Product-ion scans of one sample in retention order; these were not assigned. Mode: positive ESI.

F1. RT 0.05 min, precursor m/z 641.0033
• peak 393.969 575
• peak 526.747 622
• peak 562.001 508
• peak 582.013 903
• peak 602.023 10000
• peak 603.023 1638
• peak 604.025 528
• peak 622.024 535
• peak 637.967 508
• peak 641.006 1243

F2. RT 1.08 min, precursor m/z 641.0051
• peak 517.997 522
• peak 582.023 1081
• peak 601.964 1149
• peak 602.022 10000
• peak 603.028 2186
• peak 622.029 774
• peak 641.008 884

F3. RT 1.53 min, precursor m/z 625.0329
• peak 477.989 379
• peak 540.006 1046
• peak 558.015 366
• peak 622.029 10000
• peak 623.032 1783

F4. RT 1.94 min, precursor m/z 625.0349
• peak 477.989 421
• peak 540.005 1027
• peak 558.017 381
• peak 622.029 10000
• peak 623.032 1741

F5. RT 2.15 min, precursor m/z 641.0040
• peak 455.990 483
• peak 518.001 737
• peak 540.005 646
• peak 582.008 661
• peak 602.024 10000
• peak 603.027 1149
• peak 637.990 402
• peak 641.006 417

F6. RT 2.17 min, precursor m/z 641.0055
• peak 518.006 701
• peak 539.999 734
• peak 582.018 1381
• peak 602.023 10000
• peak 603.023 1781
• peak 637.972 781

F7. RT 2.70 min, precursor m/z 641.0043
• peak 518.006 499
• peak 540.004 765
• peak 562.003 551
• peak 582.022 1128
• peak 602.023 10000
• peak 603.024 2100
• peak 641.012 1271

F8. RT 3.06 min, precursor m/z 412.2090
• peak 86.096 717
• peak 99.046 379
• peak 104.108 1808
• peak 109.100 617
• peak 124.999 1225
• peak 184.073 10000
• peak 185.074 662
• peak 229.142 433
• peak 310.907 321
• peak 331.214 475
• peak 352.867 583
• peak 368.884 475
• peak 370.882 1545
• peak 386.899 317
• peak 388.891 338
• peak 412.212 1246

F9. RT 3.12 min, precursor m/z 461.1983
• peak 86.096 289
• peak 129.102 297
• peak 459.183 3010
• peak 461.199 10000

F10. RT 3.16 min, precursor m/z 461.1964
• peak 271.112 493
• peak 458.328 886
• peak 459.186 1469
• peak 461.198 10000

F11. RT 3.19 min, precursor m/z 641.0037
• peak 538.018 590
• peak 540.015 450
• peak 562.011 607
• peak 582.018 806
• peak 601.946 514
• peak 602.023 10000
• peak 603.022 1781
• peak 622.029 689

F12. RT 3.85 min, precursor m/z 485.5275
• peak 108.043 313
• peak 155.071 323
• peak 156.012 1100
• peak 156.076 1901
• peak 245.103 567
• peak 311.083 3167
• peak 312.083 581
• peak 313.077 359
• peak 330.058 412
• peak 349.028 762
• peak 367.038 1886
• peak 368.046 313
• peak 370.024 839
• peak 371.030 340
• peak 385.049 10000
• peak 386.051 1427
• peak 387.046 612
• peak 403.062 707

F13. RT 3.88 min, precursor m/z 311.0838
• peak 92.051 2322
• peak 108.046 3953
• peak 110.061 371
• peak 125.059 315
• peak 127.051 377
• peak 141.055 400
• peak 154.063 1141
• peak 155.070 758
• peak 156.013 3787
• peak 156.078 10000
• peak 157.081 632
• peak 173.060 727
• peak 218.025 718
• peak 230.082 398
• peak 245.105 1041
• peak 311.084 1598

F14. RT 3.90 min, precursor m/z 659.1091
• peak 70.069 2268
• peak 72.083 1317
• peak 84.046 2837
• peak 84.082 1768
• peak 86.098 3606
• peak 102.056 3621
• peak 110.073 2444
• peak 120.082 2190
• peak 129.104 10000
• peak 136.077 4126
• peak 149.075 2717
• peak 186.123 1500
• peak 187.146 4006
• peak 215.139 1508
• peak 260.108 4563
• peak 304.115 1570
• peak 373.194 1676
• peak 401.167 1450

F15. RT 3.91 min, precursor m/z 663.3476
• peak 70.068 2465
• peak 72.085 1682
• peak 84.047 2795
• peak 84.083 2974
• peak 86.098 5229
• peak 102.057 3296
• peak 104.056 2856
• peak 110.071 2898
• peak 120.083 2954
• peak 129.103 10000
• peak 136.077 4177
• peak 149.076 1646
• peak 187.148 2306
• peak 215.140 1499
• peak 233.167 1963
• peak 260.108 3853
• peak 373.197 1829
• peak 622.038 3682

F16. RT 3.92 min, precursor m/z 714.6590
• peak 70.068 1500
• peak 84.046 2040
• peak 84.083 2482
• peak 86.098 3765
• peak 101.072 1727
• peak 102.057 1650
• peak 104.055 2438
• peak 110.073 1754
• peak 120.082 1733
• peak 129.104 10000
• peak 136.077 3787
• peak 149.076 2028
• peak 187.146 3079
• peak 215.140 1674
• peak 260.108 5220
• peak 300.123 1417
• peak 373.195 1769
• peak 661.421 2007

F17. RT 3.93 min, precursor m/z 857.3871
• peak 84.083 2673
• peak 86.098 4385
• peak 102.057 3420
• peak 104.054 3225
• peak 129.104 8936
• peak 149.075 2568
• peak 187.146 5220
• peak 201.125 2751
• peak 215.142 3154
• peak 244.093 2386
• peak 260.109 10000
• peak 373.192 3960
• peak 661.416 2416
• peak 725.942 3579
• peak 726.443 2817
• peak 789.990 2449
• peak 790.491 2421
• peak 854.022 2603

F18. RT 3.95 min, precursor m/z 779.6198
• peak 70.067 1765
• peak 84.046 1973
• peak 84.082 2913
• peak 86.098 4033
• peak 102.056 1648
• peak 104.053 3403
• peak 110.071 2371
• peak 129.103 10000
• peak 136.077 2673
• peak 149.075 2986
• peak 186.124 1735
• peak 187.144 4443
• peak 215.139 2354
• peak 260.108 6763
• peak 300.121 2529
• peak 373.191 2402
• peak 725.934 1901
• peak 726.435 1681

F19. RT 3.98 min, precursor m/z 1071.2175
• peak 104.054 1941
• peak 129.101 3926
• peak 149.073 2380
• peak 187.145 2030
• peak 215.138 3035
• peak 229.116 1255
• peak 243.077 1560
• peak 243.131 1121
• peak 260.106 10000
• peak 261.109 1138
• peak 344.184 2040
• peak 373.190 4004
• peak 374.192 1157
• peak 401.167 1224
• peak 520.263 1157
• peak 903.024 1246
• peak 1017.071 1292
• peak 1017.564 1332

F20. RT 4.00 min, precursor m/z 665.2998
• peak 110.072 409
• peak 120.086 396
• peak 129.102 505
• peak 540.009 400
• peak 602.021 365
• peak 622.028 4822
• peak 623.036 554
• peak 665.298 10000

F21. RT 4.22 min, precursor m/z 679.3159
• peak 86.097 283
• peak 489.228 233
• peak 679.317 10000

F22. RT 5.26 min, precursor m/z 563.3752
• peak 184.073 1038
• peak 563.377 10000

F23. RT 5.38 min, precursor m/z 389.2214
• peak 297.488 379
• peak 389.220 10000

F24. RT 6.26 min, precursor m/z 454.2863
• peak 85.102 394
• peak 255.231 10000
• peak 256.235 2102
• peak 257.246 594
• peak 282.281 799
• peak 311.257 793
• peak 313.273 5552
• peak 314.276 1711
• peak 454.284 481

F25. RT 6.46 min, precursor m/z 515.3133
• peak 86.097 658
• peak 104.108 3713
• peak 146.981 2217
• peak 313.275 2421
• peak 314.282 410
• peak 459.248 10000
• peak 460.253 1157

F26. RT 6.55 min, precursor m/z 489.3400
• peak 269.247 2979
• peak 270.251 475
• peak 366.296 336
• peak 401.170 308
• peak 419.177 290
• peak 437.186 549
• peak 489.339 10000

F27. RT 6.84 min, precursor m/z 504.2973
• peak 102.092 1010
• peak 222.039 320
• peak 283.263 10000
• peak 284.266 1761
• peak 380.313 670
• peak 504.297 2532

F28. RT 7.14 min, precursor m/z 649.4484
• peak 184.073 1193
• peak 185.077 94
• peak 647.199 110
• peak 647.423 74
• peak 649.449 10000

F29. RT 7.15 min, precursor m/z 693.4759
• peak 125.000 378
• peak 184.072 10000
• peak 185.076 641
• peak 693.475 9536

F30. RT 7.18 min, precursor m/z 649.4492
• peak 184.073 9663
• peak 647.192 494
• peak 649.450 10000

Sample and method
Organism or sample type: Mus musculus
Acquired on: impact
Preparation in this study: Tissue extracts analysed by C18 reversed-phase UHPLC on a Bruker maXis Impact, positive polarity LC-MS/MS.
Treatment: GBS colonization
Method: C18 RP-UHPLC positive maXis Impact
Material: cervix
Keywords: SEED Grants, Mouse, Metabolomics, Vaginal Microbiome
